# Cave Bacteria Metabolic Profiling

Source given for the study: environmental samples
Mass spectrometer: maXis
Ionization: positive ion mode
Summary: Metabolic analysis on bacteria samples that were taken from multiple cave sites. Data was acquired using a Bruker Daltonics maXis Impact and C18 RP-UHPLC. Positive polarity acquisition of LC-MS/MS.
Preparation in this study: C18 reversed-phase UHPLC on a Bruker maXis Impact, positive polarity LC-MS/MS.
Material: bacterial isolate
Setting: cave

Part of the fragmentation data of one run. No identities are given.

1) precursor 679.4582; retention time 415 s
679.458: 999, 293.148: 221, 133.070: 167, 677.399: 165, 524.684: 163, 117.092: 156, 632.510: 154, 181.092: 149, 365.140: 149, 86.058: 145, 265.827: 145, 323.948: 143, 377.170: 143, 421.205: 143, 445.311: 143, 270.217: 138, 335.221: 138, 365.093: 138, 201.095: 136, 155.004: 134, 354.734: 134, 376.206: 134, 343.242: 132, 402.397: 132, 172.109: 129, 261.119: 129, 583.252: 129, 677.445: 129, 266.093: 127, 289.213: 127, 211.136: 125, 302.820: 125, 367.151: 125, 500.341: 125, 529.919: 125, 169.051: 123

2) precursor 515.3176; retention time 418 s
515.317: 999, 185.043: 21, 233.188: 19, 353.269: 17, 313.197: 15, 268.709: 13, 287.903: 13, 434.021: 13, 222.978: 12, 140.999: 12, 123.117: 12, 155.091: 11, 177.115: 11, 314.275: 11, 315.272: 11, 360.101: 11, 217.134: 11, 392.175: 11, 199.129: 11, 301.997: 10, 182.994: 10, 327.219: 10, 297.116: 10, 509.816: 10, 135.026: 9, 313.272: 9, 513.317: 9, 151.126: 9, 269.045: 9, 162.905: 9, 201.123: 9, 296.082: 9, 350.263: 9, 401.003: 9, 512.476: 9, 159.127: 9

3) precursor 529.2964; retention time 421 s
529.297: 999, 91.059: 97, 395.282: 92, 127.115: 78, 425.745: 78, 479.131: 77, 285.107: 76, 353.261: 76, 127.083: 73, 136.089: 73, 229.159: 71, 419.127: 71, 153.067: 70, 250.171: 70, 467.275: 70, 527.766: 70, 303.221: 69, 157.013: 67, 230.152: 66, 328.237: 66, 248.119: 64, 266.161: 64, 181.015: 63, 228.215: 63, 291.073: 63, 510.269: 63, 199.019: 62, 352.115: 62, 275.171: 61, 303.149: 61, 132.995: 60, 249.138: 60, 317.158: 60, 167.069: 59, 267.099: 59, 335.246: 59

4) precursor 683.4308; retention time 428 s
683.432: 999, 301.138: 103, 365.135: 84, 405.167: 68, 425.192: 62, 133.095: 54, 494.772: 51, 246.066: 49, 541.481: 49, 621.802: 49, 319.228: 48, 339.174: 48, 438.209: 48, 231.963: 47, 395.240: 46, 497.307: 46, 231.098: 45, 432.722: 45, 541.331: 45, 133.056: 44, 231.128: 44, 268.172: 44, 370.196: 44, 589.775: 44, 270.920: 43, 451.182: 43, 603.862: 43, 217.114: 43, 264.034: 43, 457.670: 43, 505.887: 42, 184.101: 41, 232.047: 41, 335.173: 41, 383.995: 41, 471.223: 41

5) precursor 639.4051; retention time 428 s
639.406: 999, 365.135: 40, 301.138: 36, 184.072: 34, 409.260: 24, 141.054: 20, 241.168: 19, 186.083: 19, 554.304: 19, 293.246: 19, 70.972: 18, 532.210: 18, 188.114: 18, 524.903: 17, 220.870: 17, 441.356: 17, 347.172: 17, 374.062: 17, 476.910: 17, 197.128: 16, 227.119: 16, 367.993: 16, 133.082: 16, 211.122: 16, 325.221: 16, 452.226: 16, 458.201: 16, 199.092: 16, 397.159: 16, 512.283: 16, 139.070: 16, 215.081: 16, 529.238: 16, 238.158: 15, 249.147: 15, 302.137: 15

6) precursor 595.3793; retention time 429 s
595.379: 999, 301.140: 45, 319.225: 38, 385.180: 37, 221.112: 32, 164.913: 25, 230.116: 22, 162.110: 21, 509.271: 19, 162.913: 19, 123.121: 18, 470.261: 18, 123.073: 18, 188.114: 18, 129.103: 18, 149.029: 18, 198.062: 17, 313.210: 17, 519.783: 17, 189.088: 16, 197.062: 16, 297.244: 16, 469.757: 16, 536.580: 16, 353.216: 16, 142.059: 16, 170.094: 16, 191.136: 16, 200.111: 16, 197.023: 16, 197.120: 16, 297.095: 16, 344.820: 16, 535.287: 16, 321.131: 15, 385.824: 15

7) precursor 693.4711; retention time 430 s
693.476: 999, 540.013: 34, 215.135: 32, 301.184: 32, 545.513: 30, 547.206: 30, 577.315: 30, 131.072: 28, 273.798: 28, 279.194: 27, 185.127: 26, 396.149: 26, 284.145: 26, 481.239: 26, 176.102: 26, 278.223: 26, 466.145: 26, 386.203: 25, 420.797: 25, 214.119: 24, 541.023: 24, 328.104: 24, 637.328: 24, 277.214: 23, 559.040: 23, 149.025: 23, 193.117: 23, 205.080: 23, 268.133: 23, 315.150: 23, 315.196: 23, 244.094: 23, 247.198: 23, 578.304: 23, 191.029: 22, 407.252: 22

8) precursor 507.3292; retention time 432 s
507.327: 999, 243.118: 37, 156.073: 34, 155.064: 31, 381.195: 28, 327.221: 25, 237.124: 24, 142.064: 23, 200.101: 22, 127.038: 21, 171.091: 21, 421.278: 21, 183.093: 21, 281.152: 21, 171.070: 19, 109.096: 19, 191.152: 19, 505.302: 19, 192.146: 18, 310.944: 18, 230.112: 18, 194.922: 18, 324.230: 18, 405.117: 18, 239.159: 17, 341.950: 17, 162.906: 17, 269.149: 17, 450.255: 17, 110.070: 17, 184.892: 17, 190.131: 17, 302.149: 17, 359.215: 17, 346.231: 17, 153.094: 16

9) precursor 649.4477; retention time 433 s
649.450: 999, 323.249: 289, 184.073: 254, 406.174: 195, 327.225: 185, 619.524: 172, 337.184: 169, 147.080: 154, 371.214: 152, 191.089: 150, 346.285: 150, 478.739: 150, 549.974: 150, 341.203: 148, 393.117: 148, 214.064: 145, 563.136: 145, 233.248: 141, 238.011: 141, 341.263: 139, 589.490: 139, 205.109: 137, 277.205: 132, 339.137: 132, 233.127: 130, 345.190: 130, 501.253: 130, 514.223: 130, 133.091: 128, 365.180: 128, 475.019: 128, 541.032: 128, 373.230: 126, 211.139: 124, 332.105: 124, 370.200: 124

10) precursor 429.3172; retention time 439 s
429.318: 999, 324.325: 208, 84.085: 138, 160.038: 134, 208.844: 123, 248.928: 121, 140.078: 105, 310.092: 104, 351.159: 104, 171.120: 101, 255.066: 101, 269.104: 101, 285.204: 101, 215.141: 99, 427.128: 99, 125.063: 96, 132.049: 96, 133.934: 96, 202.954: 96, 353.190: 96, 371.245: 96, 152.080: 93, 173.075: 93, 367.383: 93, 233.157: 91, 383.279: 91, 261.257: 88, 71.064: 87, 220.061: 87, 373.168: 82, 388.135: 82, 148.036: 80, 230.116: 80, 365.252: 80, 373.235: 80, 91.053: 79

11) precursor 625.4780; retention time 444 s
622.028: 999, 623.030: 487, 327.229: 231, 540.006: 149, 541.008: 75, 321.239: 63, 328.232: 62, 558.014: 61, 477.990: 57, 393.970: 52, 455.985: 48, 475.993: 34

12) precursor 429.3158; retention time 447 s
429.316: 999, 172.994: 97, 271.152: 92, 91.059: 88, 130.070: 84, 119.086: 83, 142.937: 81, 195.097: 79, 87.064: 72, 133.052: 72, 324.323: 71, 109.065: 70, 230.125: 69, 189.124: 68, 336.908: 68, 385.266: 67, 154.087: 66, 199.110: 66, 271.204: 66, 124.085: 65, 171.008: 65, 199.082: 65, 92.922: 64, 137.059: 64, 259.250: 64, 223.118: 63, 311.164: 62, 163.113: 61, 207.018: 61, 226.141: 61, 269.192: 61, 121.094: 60, 259.139: 60, 327.235: 60, 367.783: 60, 415.679: 60

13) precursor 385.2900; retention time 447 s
385.289: 999, 327.231: 285, 297.283: 52, 328.230: 52, 132.093: 51, 233.096: 48, 245.112: 46, 343.216: 46, 95.086: 43, 346.253: 43, 138.088: 42, 120.978: 42, 161.131: 41, 325.219: 41, 219.174: 40, 142.025: 39, 311.207: 39, 345.252: 39, 198.076: 38, 304.306: 37, 322.097: 37, 175.113: 36, 271.211: 36, 324.335: 36, 217.131: 35, 327.060: 35, 223.153: 34, 329.235: 34, 284.795: 33, 217.166: 33, 208.120: 32, 296.205: 32, 360.248: 32, 121.098: 31, 137.132: 31, 257.924: 31

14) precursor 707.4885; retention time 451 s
707.488: 999, 327.227: 34, 343.222: 30, 133.086: 29, 162.906: 26, 194.126: 24, 89.061: 23, 275.153: 19, 213.128: 19, 622.037: 19, 155.098: 18, 229.153: 18, 180.884: 18, 432.072: 18, 323.179: 17, 179.110: 17, 639.613: 17, 115.081: 17, 230.153: 17, 413.271: 17, 319.956: 16, 299.195: 16, 510.237: 16, 428.267: 16, 648.355: 16, 315.220: 15, 329.268: 15, 131.071: 15, 208.152: 15, 401.233: 15, 483.566: 15, 689.342: 15, 229.249: 14, 293.173: 14, 406.053: 14, 90.064: 14

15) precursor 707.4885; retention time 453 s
707.487: 999, 327.225: 103, 343.221: 63, 173.049: 53, 180.093: 53, 579.039: 52, 328.194: 49, 393.909: 45, 262.125: 44, 527.255: 44, 442.250: 43, 470.200: 43, 384.256: 41, 401.183: 41, 339.254: 40, 259.996: 39, 117.053: 39, 233.111: 39, 207.103: 38, 262.042: 38, 223.049: 37, 332.094: 37, 374.238: 37, 443.139: 37, 241.980: 37, 285.150: 37, 291.234: 37, 340.265: 37, 447.781: 37, 469.926: 37, 700.681: 37, 332.192: 36, 397.236: 36, 410.121: 36, 438.126: 36, 499.380: 36

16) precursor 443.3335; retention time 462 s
443.334: 999, 93.071: 16, 261.129: 16, 123.121: 14, 148.128: 13, 303.907: 12, 136.095: 12, 147.121: 11, 174.118: 11, 168.976: 11, 214.192: 11, 251.103: 11, 297.215: 11, 112.121: 10, 276.120: 10, 411.370: 10, 145.103: 10, 335.177: 10, 110.072: 10, 172.099: 10, 205.197: 10, 210.066: 10, 234.017: 10, 92.939: 10, 235.143: 10, 246.232: 10, 426.237: 10, 120.051: 9, 133.095: 9, 192.112: 9, 276.761: 9, 158.088: 9, 213.209: 9, 262.132: 9, 263.247: 9, 257.117: 9

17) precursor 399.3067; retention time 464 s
399.306: 999, 115.962: 103, 116.974: 53, 107.051: 44, 103.005: 33, 118.969: 32, 193.166: 31, 98.958: 29, 193.117: 29, 214.104: 29, 267.967: 29, 268.985: 29, 333.832: 28, 125.095: 28, 139.096: 27, 311.944: 27, 110.070: 27, 263.237: 27, 345.333: 27, 127.108: 26, 173.992: 26, 145.026: 26, 252.987: 26, 297.181: 25, 313.937: 25, 272.801: 25, 215.138: 24, 185.138: 24, 375.963: 24, 117.963: 23, 177.975: 23, 205.143: 23, 214.026: 23, 290.919: 23, 346.302: 23, 351.135: 23

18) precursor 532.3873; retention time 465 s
532.387: 999, 229.160: 489, 157.122: 472, 267.200: 407, 118.982: 399, 117.092: 364, 203.107: 364, 163.090: 347, 87.049: 343, 156.095: 343, 147.085: 330, 363.178: 317, 242.862: 309, 291.242: 309, 108.089: 300, 356.174: 300, 264.180: 296, 262.973: 292, 513.372: 287, 196.039: 283, 247.210: 274, 459.181: 270, 230.171: 266, 245.116: 266, 439.859: 266, 132.988: 257, 158.961: 257, 158.135: 253, 325.155: 253, 115.079: 249, 127.085: 249, 162.079: 249, 458.265: 244, 241.097: 240, 311.200: 240, 165.090: 236

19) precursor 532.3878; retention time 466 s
532.391: 999, 117.088: 311, 291.226: 285, 163.070: 203, 175.137: 203, 347.246: 200, 308.149: 197, 119.081: 191, 530.776: 191, 80.952: 188, 127.082: 185, 147.087: 185, 297.208: 185, 528.621: 182, 115.073: 176, 132.079: 176, 134.095: 176, 480.097: 176, 144.108: 173, 251.185: 170, 359.200: 170, 251.093: 168, 98.067: 162, 177.102: 162, 188.070: 162, 260.744: 162, 389.844: 162, 350.822: 159, 528.415: 159, 201.129: 156, 267.112: 156, 371.176: 156, 443.254: 156, 247.206: 153, 278.169: 153, 294.200: 153

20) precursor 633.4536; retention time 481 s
633.453: 999, 327.227: 258, 351.249: 249, 349.269: 147, 329.242: 146, 301.139: 141, 305.247: 116, 163.075: 90, 337.102: 90, 242.844: 87, 220.991: 82, 304.237: 82, 123.044: 79, 353.256: 77, 496.719: 77, 233.121: 75, 131.067: 72, 243.851: 72, 305.298: 72, 630.372: 72, 229.153: 70, 352.253: 70, 357.225: 70, 241.155: 69, 373.222: 69, 257.152: 67, 284.135: 67, 284.835: 67, 304.261: 67, 307.145: 67, 378.333: 67, 211.021: 66, 307.229: 66, 349.226: 66, 358.003: 66, 384.062: 66

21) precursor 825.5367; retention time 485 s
497.278: 999, 498.281: 410, 351.249: 398, 352.253: 97, 441.214: 61, 499.286: 46

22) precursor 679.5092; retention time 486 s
351.249: 999, 352.253: 246, 353.262: 179, 305.245: 125, 349.269: 65, 349.233: 45, 306.248: 40, 677.470: 31

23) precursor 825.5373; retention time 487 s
497.278: 999, 351.248: 382, 498.278: 371, 352.256: 138, 519.255: 113, 499.288: 72, 619.183: 48, 520.281: 46, 349.266: 45, 442.220: 42, 353.254: 41, 516.289: 38, 620.198: 37, 209.151: 36, 88.074: 36, 241.990: 36, 316.096: 36, 182.972: 35, 787.040: 34, 340.002: 33, 334.064: 33, 264.855: 32, 305.243: 32, 355.214: 32, 445.165: 32, 239.202: 31, 361.192: 31, 364.178: 31

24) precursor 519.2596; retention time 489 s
519.261: 999, 363.171: 208, 307.108: 203, 364.172: 197, 308.111: 191, 251.046: 170, 252.049: 131, 420.239: 83, 101.078: 60, 419.228: 57, 165.071: 56, 253.060: 56, 351.245: 55, 309.124: 52, 182.921: 51, 309.921: 50, 319.214: 47, 370.001: 47, 404.193: 47, 105.067: 46, 133.063: 46, 170.058: 46, 193.083: 46, 262.139: 45, 239.064: 45, 207.943: 44, 109.101: 43, 517.383: 42, 169.954: 42, 299.182: 42, 311.133: 41, 235.177: 40, 252.079: 40, 192.060: 39, 239.033: 39, 434.746: 39

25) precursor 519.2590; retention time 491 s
519.260: 999, 307.108: 360, 251.047: 283, 363.172: 283, 308.111: 277, 351.246: 197, 364.179: 146, 516.349: 145, 301.141: 125, 191.048: 117, 151.160: 112, 203.147: 109, 428.341: 108, 259.100: 106, 311.003: 106, 135.070: 102, 144.066: 102, 179.111: 102, 419.335: 99, 136.084: 95, 139.021: 95, 188.106: 95, 241.118: 94, 406.018: 92, 164.092: 89, 404.137: 89, 127.088: 88, 287.923: 88, 213.009: 86, 327.227: 86, 225.115: 85, 149.041: 83, 345.214: 82, 419.233: 82, 363.670: 80, 381.922: 78

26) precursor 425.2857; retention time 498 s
425.285: 999, 325.326: 66, 174.990: 54, 130.944: 52, 196.006: 47, 109.096: 45, 309.288: 45, 186.091: 45, 130.090: 44, 147.119: 43, 336.073: 42, 393.203: 41, 124.087: 41, 143.117: 39, 189.017: 39, 311.259: 39, 268.217: 39, 119.090: 38, 155.983: 37, 307.131: 37, 406.659: 37, 123.113: 36, 251.153: 35, 327.237: 35, 225.091: 35, 265.244: 35, 389.326: 35, 339.250: 34, 165.166: 33, 405.357: 33, 128.120: 33, 135.112: 33, 127.114: 32, 128.984: 32, 191.108: 32, 226.055: 32

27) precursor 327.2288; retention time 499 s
327.226: 999, 325.266: 146, 118.969: 133, 229.159: 133, 135.054: 122, 199.149: 119, 175.151: 115, 95.086: 113, 131.084: 113, 242.121: 112, 153.093: 110, 241.168: 108, 107.086: 106, 245.228: 103, 165.112: 101, 193.095: 101, 268.133: 101, 255.907: 99, 129.088: 98, 133.104: 98, 254.113: 98, 265.211: 98, 154.945: 96, 212.870: 96, 267.216: 96, 196.084: 94, 288.895: 94, 106.072: 92, 252.118: 92, 135.119: 89, 262.892: 87, 109.105: 85, 138.057: 85, 162.877: 85, 198.958: 85, 282.198: 84

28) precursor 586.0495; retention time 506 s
558.014: 999, 586.046: 310, 301.141: 297, 475.991: 199, 559.023: 191, 311.294: 170, 353.231: 150, 144.887: 148, 243.116: 146, 583.376: 146, 226.979: 140, 154.114: 139, 191.073: 133, 375.046: 127, 263.831: 125, 421.266: 125, 528.324: 123, 393.986: 121, 422.241: 121, 287.942: 119, 357.052: 119, 245.113: 117, 307.125: 117, 414.986: 117, 265.937: 115, 126.072: 113, 280.181: 113, 443.338: 113, 242.135: 109, 219.172: 107, 250.250: 107, 262.143: 107, 391.967: 107, 188.076: 105, 353.967: 105, 387.290: 105

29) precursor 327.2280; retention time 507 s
327.230: 999, 87.065: 148, 233.130: 137, 233.904: 136, 113.098: 132, 136.121: 129, 124.083: 124, 282.271: 122, 181.100: 118, 171.057: 113, 201.163: 113, 137.141: 111, 135.115: 106, 107.086: 104, 261.219: 104, 265.147: 104, 221.864: 101, 267.135: 101, 130.971: 99, 122.085: 97, 235.158: 96, 116.030: 94, 209.125: 94, 97.120: 92, 229.150: 92, 179.190: 90, 309.204: 90, 123.961: 89, 213.166: 87, 185.866: 85, 120.081: 82, 239.144: 82, 267.271: 78, 201.134: 77, 220.870: 77, 282.191: 75

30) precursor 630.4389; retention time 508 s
87.045: 999, 505.324: 653, 389.245: 481, 283.262: 477, 447.287: 432, 327.230: 414, 301.134: 410, 263.134: 382, 351.248: 378, 564.383: 347, 191.101: 333, 628.512: 329, 140.014: 315, 343.205: 310, 585.289: 310, 373.230: 306, 223.094: 292, 327.280: 292, 273.165: 288, 157.125: 283, 192.154: 279, 234.172: 279, 233.166: 274, 289.257: 274, 333.200: 274, 350.241: 274, 565.368: 274, 215.141: 270, 325.241: 257, 347.292: 257, 184.886: 252, 217.131: 252, 245.126: 252, 344.772: 252, 117.098: 248, 355.274: 248

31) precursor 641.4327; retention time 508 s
641.435: 999, 327.236: 255, 639.409: 157, 339.187: 139, 184.886: 136, 193.183: 136, 389.245: 136, 351.256: 128, 481.413: 123, 211.148: 116, 419.306: 116, 626.490: 114, 422.152: 112, 95.096: 111, 309.946: 111, 373.339: 111, 133.059: 109, 345.285: 103, 447.283: 103, 501.110: 103, 133.089: 102, 334.304: 102, 607.203: 102, 219.133: 100, 365.256: 100, 159.094: 98, 249.072: 96, 301.146: 96, 239.055: 94, 292.318: 94, 316.241: 94, 335.117: 94, 381.079: 94, 317.129: 93, 387.259: 93, 213.218: 91

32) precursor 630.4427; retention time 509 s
389.243: 999, 447.295: 820, 301.142: 759, 327.228: 698, 117.092: 681, 371.241: 647, 331.206: 625, 503.311: 608, 448.301: 597, 563.385: 580, 325.241: 469, 101.078: 458, 351.250: 447, 233.168: 430, 181.124: 419, 231.115: 419, 87.045: 413, 349.238: 413, 181.167: 402, 333.288: 396, 133.084: 391, 274.165: 391, 83.031: 385, 325.205: 385, 487.306: 385, 108.086: 380, 251.090: 380, 99.079: 374, 316.005: 368, 155.091: 357, 176.143: 346, 302.154: 346, 91.957: 340, 324.209: 340, 390.262: 340, 586.218: 340

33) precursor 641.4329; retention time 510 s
641.431: 999, 639.393: 205, 447.293: 171, 505.333: 154, 109.099: 146, 117.088: 135, 391.259: 135, 506.326: 124, 248.004: 116, 186.121: 110, 389.253: 109, 139.061: 105, 310.184: 105, 184.908: 104, 351.250: 101, 397.242: 99, 89.058: 98, 155.078: 98, 299.302: 98, 112.959: 96, 357.215: 96, 448.281: 96, 231.176: 95, 355.903: 95, 372.266: 95, 160.033: 93, 245.982: 90, 314.212: 90, 157.118: 88, 365.147: 88, 545.350: 88, 311.172: 87, 429.280: 87, 474.153: 87, 215.135: 85, 352.256: 85

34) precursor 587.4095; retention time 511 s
587.413: 999, 558.018: 411, 559.010: 111, 276.947: 93, 280.153: 92, 262.140: 90, 421.252: 84, 307.222: 82, 475.996: 79, 489.886: 76, 74.925: 74, 301.139: 72, 581.377: 72, 585.058: 71, 311.241: 67, 558.115: 67, 102.055: 66, 287.954: 66, 189.964: 65, 190.909: 64, 211.165: 64, 121.066: 63, 343.098: 63, 393.975: 61, 422.258: 60, 113.094: 59, 439.071: 59, 217.128: 58, 302.149: 58, 530.348: 58, 333.128: 57, 355.214: 57, 252.153: 56, 305.239: 56, 163.909: 55, 297.167: 55

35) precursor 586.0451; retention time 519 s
558.013: 999, 586.050: 611, 421.254: 328, 317.187: 283, 559.014: 255, 301.137: 210, 475.994: 192, 267.937: 164, 558.194: 153, 315.150: 148, 197.129: 142, 164.918: 139, 109.109: 137, 393.973: 137, 233.130: 134, 351.958: 130, 455.997: 128, 214.128: 125, 290.933: 121, 208.955: 119, 117.094: 118, 284.118: 118, 387.190: 116, 558.081: 116, 277.927: 114, 317.236: 114, 351.250: 112, 296.944: 110, 422.254: 110, 500.252: 110, 567.072: 110, 216.177: 109, 235.045: 109, 411.185: 109, 251.120: 107, 227.165: 105

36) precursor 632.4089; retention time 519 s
632.410: 999, 572.395: 269, 322.233: 198, 460.274: 198, 463.226: 193, 97.065: 173, 520.298: 163, 447.285: 161, 327.227: 154, 309.183: 137, 461.260: 132, 291.150: 130, 184.076: 124, 630.402: 124, 257.180: 122, 302.208: 122, 99.043: 120, 135.121: 120, 253.132: 115, 335.250: 115, 280.155: 110, 139.077: 105, 402.217: 105, 501.929: 105, 261.013: 103, 311.242: 103, 449.802: 103, 535.728: 103, 313.179: 102, 337.180: 102, 263.146: 100, 235.116: 98, 365.245: 97, 586.397: 97, 408.167: 95, 462.278: 95

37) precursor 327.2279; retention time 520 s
327.229: 999, 133.098: 142, 325.217: 133, 109.107: 123, 111.120: 111, 74.035: 104, 119.086: 104, 155.048: 102, 247.243: 102, 130.072: 98, 233.904: 95, 189.058: 92, 221.106: 90, 128.963: 87, 181.098: 86, 266.258: 85, 121.101: 83, 207.106: 83, 273.165: 83, 309.183: 83, 184.884: 82, 285.214: 82, 151.109: 79, 182.988: 79, 136.123: 77, 160.988: 77, 248.245: 77, 282.148: 77, 210.078: 76, 201.084: 74, 249.223: 74, 151.143: 73, 269.169: 73, 139.118: 71, 153.065: 71, 153.136: 70

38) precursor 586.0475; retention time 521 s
558.017: 999, 586.043: 631, 421.260: 519, 475.993: 303, 559.017: 257, 317.188: 216, 422.272: 214, 393.968: 205, 422.256: 181, 301.135: 166, 87.997: 163, 287.952: 158, 243.172: 138, 455.984: 138, 496.001: 135, 316.888: 131, 331.182: 128, 373.954: 128, 329.956: 122, 290.926: 120, 309.971: 120, 146.105: 117, 169.051: 117, 568.493: 117, 245.935: 115, 491.452: 115, 335.200: 113, 413.152: 113, 343.212: 112, 229.152: 108, 235.131: 108, 311.196: 108, 494.043: 108, 161.096: 106, 176.090: 106, 200.098: 106

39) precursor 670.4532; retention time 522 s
670.455: 999, 622.032: 446, 623.030: 260, 667.393: 248, 211.146: 226, 327.231: 167, 318.171: 165, 311.235: 148, 361.202: 146, 506.370: 138, 447.282: 136, 621.426: 133, 80.053: 124, 179.100: 117, 274.145: 116, 311.146: 116, 389.272: 116, 435.281: 114, 181.944: 112, 267.082: 112, 343.196: 112, 223.106: 111, 381.310: 111, 184.111: 107, 183.212: 106, 625.028: 106, 650.356: 106, 321.245: 104, 281.140: 102, 540.011: 102, 310.982: 100, 521.415: 100, 296.154: 99, 172.070: 97, 302.146: 97, 535.277: 97

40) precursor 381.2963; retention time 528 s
109.100: 999, 302.122: 974, 97.101: 933, 214.252: 908, 95.083: 859, 107.088: 694, 135.115: 677, 149.022: 594, 86.102: 586, 296.328: 578, 124.963: 570, 339.232: 553, 123.084: 520, 181.150: 512, 279.217: 512, 337.346: 512, 339.353: 512, 208.180: 504, 209.125: 504, 215.261: 504, 156.144: 495, 161.089: 495, 363.324: 495, 167.079: 487, 179.142: 479, 265.250: 462, 212.247: 454, 214.168: 454, 135.084: 446, 199.025: 446, 270.315: 446, 194.155: 438, 261.251: 438, 170.110: 429, 100.073: 413, 136.114: 413
